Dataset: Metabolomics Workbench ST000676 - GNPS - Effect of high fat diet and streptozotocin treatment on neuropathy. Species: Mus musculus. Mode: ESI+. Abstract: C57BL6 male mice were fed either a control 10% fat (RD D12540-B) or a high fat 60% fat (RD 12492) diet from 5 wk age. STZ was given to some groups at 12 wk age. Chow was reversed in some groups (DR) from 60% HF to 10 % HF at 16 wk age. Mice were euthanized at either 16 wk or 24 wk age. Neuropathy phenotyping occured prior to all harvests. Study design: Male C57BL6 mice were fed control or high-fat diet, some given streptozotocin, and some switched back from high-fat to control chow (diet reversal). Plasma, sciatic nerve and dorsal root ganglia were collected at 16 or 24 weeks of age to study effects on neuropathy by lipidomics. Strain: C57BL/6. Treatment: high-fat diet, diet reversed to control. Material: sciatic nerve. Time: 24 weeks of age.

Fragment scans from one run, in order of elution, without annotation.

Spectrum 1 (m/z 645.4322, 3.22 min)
301.080	60
301.141	999
367.280	154
585.400	34
645.439	361

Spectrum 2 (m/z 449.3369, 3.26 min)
59.062	424
104.991	107
315.225	52
367.282	964
389.263	261
393.075	51
414.322	31
449.340	999

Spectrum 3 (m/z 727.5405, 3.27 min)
309.209	96
323.224	52
383.245	50
443.267	168
607.492	62
667.518	999
727.538	137

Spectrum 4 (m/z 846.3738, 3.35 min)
279.120	49
551.233	84
561.204	39
661.613	678
829.350	999
846.370	755

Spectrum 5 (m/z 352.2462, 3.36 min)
59.066	66
74.097	999
335.217	119
352.250	580

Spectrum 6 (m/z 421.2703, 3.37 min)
59.062	48
112.998	233
169.025	999
256.958	59
257.004	204
300.990	64
314.002	125
321.146	55
326.047	91
338.966	150
339.210	59
361.155	82
368.345	162
386.338	511
389.304	36
402.963	62
404.337	102
404.359	193

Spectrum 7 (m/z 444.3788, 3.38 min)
59.062	329
185.111	17
310.212	24
323.223	33
324.232	87
377.335	35
384.232	11
386.267	17
395.345	19
409.348	32
427.386	37
444.377	999

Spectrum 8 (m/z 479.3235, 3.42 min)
59.062	75
88.112	999
89.116	240
479.323	205

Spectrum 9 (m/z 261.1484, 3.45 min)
54.987	212
59.064	159
98.974	999
99.978	178
140.001	229
140.967	127
141.006	624
141.043	85
158.995	174
159.030	354
159.998	271
160.035	690
201.015	51
201.070	101
226.095	215
261.150	259

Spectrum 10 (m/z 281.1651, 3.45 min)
121.025	32
122.032	41
123.033	37
149.023	569
150.026	804
151.028	999
205.089	40
206.088	89
207.090	199
281.163	268

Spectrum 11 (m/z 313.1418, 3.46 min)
59.061	34
91.055	696
121.031	65
149.023	999
205.083	336
239.062	62
271.163	52
295.217	44
296.172	44
296.222	33
313.143	524

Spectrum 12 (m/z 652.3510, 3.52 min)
88.112	146
261.117	59
262.118	26
590.249	46
652.354	999

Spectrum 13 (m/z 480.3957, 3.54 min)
88.078	29
88.112	755
89.114	230
90.093	40
167.990	78
283.042	35
339.290	381
339.313	29
427.367	32
439.307	87
462.232	34
462.262	34
463.375	78
463.396	34
463.419	34
480.395	999

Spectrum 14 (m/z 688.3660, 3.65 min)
105.069	49
149.023	40
280.161	30
285.170	65
391.285	73
392.286	87
393.291	83
403.209	29
411.198	36
413.220	41
431.229	235
483.190	28
503.310	36
511.245	53
549.268	119
551.288	411
671.345	591
688.371	999

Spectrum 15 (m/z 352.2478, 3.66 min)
59.065	36
74.098	999
149.020	95
187.000	43
279.078	78

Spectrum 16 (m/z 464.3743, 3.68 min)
74.098	630
86.098	52
125.001	105
165.090	745
181.024	132
184.070	101
205.126	33
207.030	60
292.301	95
341.019	50
423.325	153
429.106	58
429.373	671
447.114	59
447.284	999
447.369	67

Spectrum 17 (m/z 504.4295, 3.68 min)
59.064	49
133.059	35
149.021	49
165.096	36
174.125	50
391.291	56
428.364	999
446.375	364
469.327	31
469.352	207
469.381	61
504.423	564

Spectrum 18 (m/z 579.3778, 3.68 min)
301.140	999
579.384	102

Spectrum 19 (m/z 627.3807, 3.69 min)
59.063	130
237.114	86
267.260	46
301.137	89
301.154	73
413.292	57
568.336	50
627.381	999

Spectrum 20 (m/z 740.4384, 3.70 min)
88.112	125
155.006	11
369.178	12
413.268	17
414.252	16
414.277	17
457.211	8
599.508	12
625.518	84
639.355	10
653.346	26
655.322	10
690.535	13
699.255	34
723.381	11
723.502	11
738.106	8
740.437	999

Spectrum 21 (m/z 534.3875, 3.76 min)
88.112	203
143.121	22
279.161	17
369.011	30
369.345	17
371.229	20
397.037	22
397.057	41
433.165	16
439.107	38
439.128	42
469.211	17
471.334	23
474.291	40
474.339	28
517.223	24
517.250	20
534.388	999

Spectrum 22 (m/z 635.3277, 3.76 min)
163.108	15
219.174	42
223.053	10
241.193	11
271.206	17
279.112	10
335.167	6
361.095	22
411.062	10
417.170	9
467.137	56
523.202	133
579.264	195
618.416	6
635.325	999

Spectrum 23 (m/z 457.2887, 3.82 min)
59.063	83
88.112	37
173.042	90
285.165	119
289.098	47
323.224	153
337.240	72
345.161	179
396.842	41
397.129	35
397.288	665
401.223	508
408.356	39
415.290	51
439.359	57
440.268	38
440.402	37
457.291	999

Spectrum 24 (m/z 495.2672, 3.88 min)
301.140	46
322.343	48
323.352	216
341.359	121
413.266	999
421.322	35
477.350	110
495.267	159

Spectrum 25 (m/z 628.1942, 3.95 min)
207.029	46
223.063	211
241.074	31
266.998	142
281.049	150
297.080	76
341.016	135
355.069	731
371.098	999
429.087	133
445.118	255
593.158	79
611.169	74
628.194	833

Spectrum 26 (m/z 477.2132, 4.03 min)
59.063	58
86.072	44
117.011	50
147.020	42
149.022	58
165.032	112
183.040	162
229.002	381
379.106	101
390.277	43
391.285	56
414.892	40
417.162	194
427.378	42
435.168	865
459.366	69
460.275	44
477.220	999

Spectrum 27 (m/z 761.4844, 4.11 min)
179.106	37
184.073	25
219.174	738
688.398	34
744.453	128
761.485	999

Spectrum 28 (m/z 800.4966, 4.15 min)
59.061	24
113.131	11
149.023	46
150.026	20
167.034	27
279.160	19
280.162	15
391.284	197
392.287	258
393.291	114
409.276	13
409.333	10
413.269	20
414.271	22
627.532	10
641.564	20
685.617	29
800.499	999

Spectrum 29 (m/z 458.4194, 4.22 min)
88.112	673
286.170	24
315.172	32
391.360	40
398.296	112
398.343	106
405.384	29
409.328	37
416.295	48
416.346	32
416.363	73
417.284	48
423.306	35
441.314	70
441.342	24
441.377	51
441.401	41
458.418	999

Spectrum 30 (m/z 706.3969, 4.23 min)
88.113	116
184.072	187
316.165	7
339.286	10
413.273	8
420.263	8
428.285	11
452.169	25
508.219	12
565.477	6
591.523	13
591.554	6
591.565	16
646.172	27
662.165	7
689.416	10
706.404	999

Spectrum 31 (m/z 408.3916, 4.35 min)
113.131	41
149.022	999
167.033	173
261.147	47
279.159	129
391.284	694
408.392	80

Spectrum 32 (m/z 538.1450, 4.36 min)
207.031	366
209.008	35
223.063	999
225.046	39
281.050	825
297.082	124
299.062	248
366.377	61
397.368	525
478.206	33
480.259	78
503.111	112
520.372	123
521.118	584
538.141	474

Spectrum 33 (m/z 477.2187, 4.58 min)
215.142	85
223.051	133
243.174	32
271.204	166
279.114	250
305.032	140
335.176	497
361.096	362
417.158	999
477.217	81

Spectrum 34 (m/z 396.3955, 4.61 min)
59.062	814
118.091	40
118.123	25
338.335	119
355.205	29
379.323	106
396.391	999

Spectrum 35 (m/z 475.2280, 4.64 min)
147.019	73
148.024	32
307.038	35
362.103	30
363.103	63
417.159	100
418.163	320
419.164	999
475.227	752

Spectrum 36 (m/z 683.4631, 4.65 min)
510.190	77
511.193	108
566.248	50
567.257	132
621.307	36
622.313	178
623.316	999
683.464	535

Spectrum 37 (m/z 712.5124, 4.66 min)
88.113	157
89.117	31
365.240	8
621.322	16
623.301	32
644.292	87
694.340	17
694.372	17
694.393	6
695.334	11
712.519	999

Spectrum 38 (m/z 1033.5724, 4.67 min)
413.266	353
643.292	659
1033.571	999

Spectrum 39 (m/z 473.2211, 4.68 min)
147.020	91
165.031	35
229.002	32
305.035	39
361.095	101
361.192	50
417.160	999
473.223	548

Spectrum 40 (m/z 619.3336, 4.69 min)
509.182	129
619.343	999

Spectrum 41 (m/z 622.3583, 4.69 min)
223.053	184
224.055	102
271.206	100
272.210	133
279.115	161
280.119	139
335.178	146
336.181	186
397.060	54
398.064	56
433.156	67
434.158	87
453.124	201
454.128	306
509.186	444
510.189	999
565.248	164
566.252	835

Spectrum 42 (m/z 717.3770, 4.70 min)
97.076	344
184.069	20
184.078	17
576.516	25
602.506	47
602.542	14
644.291	26
644.318	20
659.231	13
659.284	43
717.379	999

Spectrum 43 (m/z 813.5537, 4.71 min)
184.073	224
337.274	42
338.279	53
361.267	14
361.281	11
362.284	33
628.529	20
628.557	19
643.292	13
651.494	12
659.609	14
753.204	11
778.501	24
795.687	23
796.525	36
811.090	12
813.547	999

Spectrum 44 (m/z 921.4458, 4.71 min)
301.139	172
643.291	999
921.446	721

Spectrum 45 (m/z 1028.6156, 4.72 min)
509.184	32
565.249	79
621.310	999
638.338	481
1028.609	249

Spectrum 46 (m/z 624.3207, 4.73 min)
223.052	17
224.054	19
225.058	11
272.209	15
279.115	11
280.117	19
281.120	14
336.179	21
337.184	16
454.125	17
455.129	30
456.135	34
510.192	25
511.188	132
512.192	162
567.251	43
568.253	168
624.319	999

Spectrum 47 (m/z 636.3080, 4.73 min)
509.180	516
619.288	517
619.443	414
621.303	363
621.320	999

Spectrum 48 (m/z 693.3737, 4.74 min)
279.111	31
335.176	39
453.121	34
509.182	160
565.247	180
578.521	347
621.307	999
622.308	42
693.372	466

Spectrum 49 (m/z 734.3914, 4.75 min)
114.090	46
184.072	254
509.178	46
565.242	37
621.311	999
734.390	937

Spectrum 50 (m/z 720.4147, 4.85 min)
100.112	52
184.072	8
301.141	10
302.143	7
441.298	18
442.300	28
605.548	121
621.306	41
703.519	7
720.413	999

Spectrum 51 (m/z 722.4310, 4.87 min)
101.107	5
102.128	155
509.181	7
565.245	5
621.309	112
720.129	7
722.429	999

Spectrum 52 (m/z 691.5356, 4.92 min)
184.073	178
301.140	302
413.266	999
691.533	832

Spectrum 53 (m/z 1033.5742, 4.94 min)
413.266	533
643.291	430
1033.569	999

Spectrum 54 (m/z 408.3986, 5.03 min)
71.086	39
113.133	32
149.022	999
167.032	154
261.146	42
279.159	102
391.281	666
408.396	269

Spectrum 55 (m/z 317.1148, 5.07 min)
98.983	5
102.085	16
109.098	11
128.952	66
256.962	146
258.249	61
282.252	45
282.260	27
317.114	999

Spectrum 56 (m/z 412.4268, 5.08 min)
57.072	17
59.063	225
88.112	27
88.120	34
324.335	37
395.392	365
395.421	134
412.428	999

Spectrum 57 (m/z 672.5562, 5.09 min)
119.090	89
120.087	65
240.240	112
385.298	103
386.290	136
386.311	105
387.300	224
432.309	189
502.359	149
503.366	205
520.366	276
521.378	433
547.028	104
655.359	57
655.404	85
655.452	756
655.488	293
672.553	999

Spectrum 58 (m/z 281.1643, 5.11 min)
121.027	30
122.030	61
123.030	46
149.023	597
150.026	834
151.028	999
205.086	47
206.091	66
207.091	174
281.165	294

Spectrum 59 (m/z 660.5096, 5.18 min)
119.084	58
184.072	999
270.314	103
519.434	54
643.379	45
643.433	500
660.510	845

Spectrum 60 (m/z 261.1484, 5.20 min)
59.060	104
98.977	999
99.977	152
141.005	80
159.007	171
159.034	235
159.999	257
160.031	43
201.022	336
201.065	504
244.109	212
244.196	159
261.151	383

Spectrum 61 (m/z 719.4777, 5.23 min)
184.072	308
185.077	40
186.076	28
219.172	304
282.272	35
301.135	51
301.159	18
340.302	38
413.263	21
441.307	94
578.517	128
604.535	427
616.381	26
646.408	26
701.570	18
702.444	179
702.467	80
719.481	999

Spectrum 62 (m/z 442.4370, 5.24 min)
59.062	410
71.090	14
88.117	47
102.129	42
384.320	16
407.346	67
407.405	34
425.243	17
425.277	34
425.386	50
425.404	94
442.436	999

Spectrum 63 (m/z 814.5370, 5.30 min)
184.072	269
185.069	38
339.290	40
361.282	55
385.280	67
623.492	70
623.514	70
624.498	66
624.527	111
625.515	980
629.545	69
671.502	750
754.420	64
779.593	37
796.630	65
797.503	128
797.533	286
814.545	999

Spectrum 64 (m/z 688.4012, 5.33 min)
149.023	26
179.108	30
219.176	46
279.157	36
280.160	43
391.283	74
392.285	121
393.291	104
503.304	25
571.374	218
573.483	41
585.200	23
586.182	371
628.343	58
630.445	645
632.339	37
670.529	43
688.407	999

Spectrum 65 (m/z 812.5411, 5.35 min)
184.072	31
341.297	16
623.504	525
625.519	33
626.520	31
627.526	289
795.528	79
812.549	999

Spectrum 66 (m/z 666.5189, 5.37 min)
608.465	716
621.348	999
649.346	31
666.521	142

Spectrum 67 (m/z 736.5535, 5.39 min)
184.073	142
678.505	999
736.547	615

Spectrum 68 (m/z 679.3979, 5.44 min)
59.062	94
184.072	999
185.075	186
621.346	49
677.346	32

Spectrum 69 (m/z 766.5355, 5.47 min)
337.275	49
623.500	844
749.511	142
766.532	999

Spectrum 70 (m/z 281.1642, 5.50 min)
121.025	42
122.030	37
123.034	34
149.022	585
150.026	859
151.028	999
205.085	32
206.089	94
207.090	221
281.163	238

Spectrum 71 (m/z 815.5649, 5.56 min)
184.073	168
219.174	172
233.191	59
599.498	26
626.542	15
630.551	20
635.581	42
728.513	22
728.544	25
756.479	11
756.508	29
757.553	18
797.606	23
797.662	55
798.518	11
798.540	56
806.509	28
815.568	999

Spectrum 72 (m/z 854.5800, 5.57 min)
71.061	51
184.073	9
391.281	19
447.341	16
447.359	8
577.520	152
767.431	19
767.469	42
767.524	5
811.463	5
837.531	6
837.561	15
851.804	7
851.859	5
854.580	999

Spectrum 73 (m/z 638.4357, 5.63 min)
88.113	169
271.208	33
335.183	43
453.126	52
509.184	185
565.245	138
621.313	999
638.436	996

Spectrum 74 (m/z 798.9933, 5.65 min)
149.022	135
167.035	63
184.067	41
279.172	61
327.281	195
363.288	46
391.287	491
392.284	60
600.564	119
613.523	999
614.516	382
618.581	91
618.609	30
697.436	32
741.539	33
741.595	75
780.628	170
780.657	85
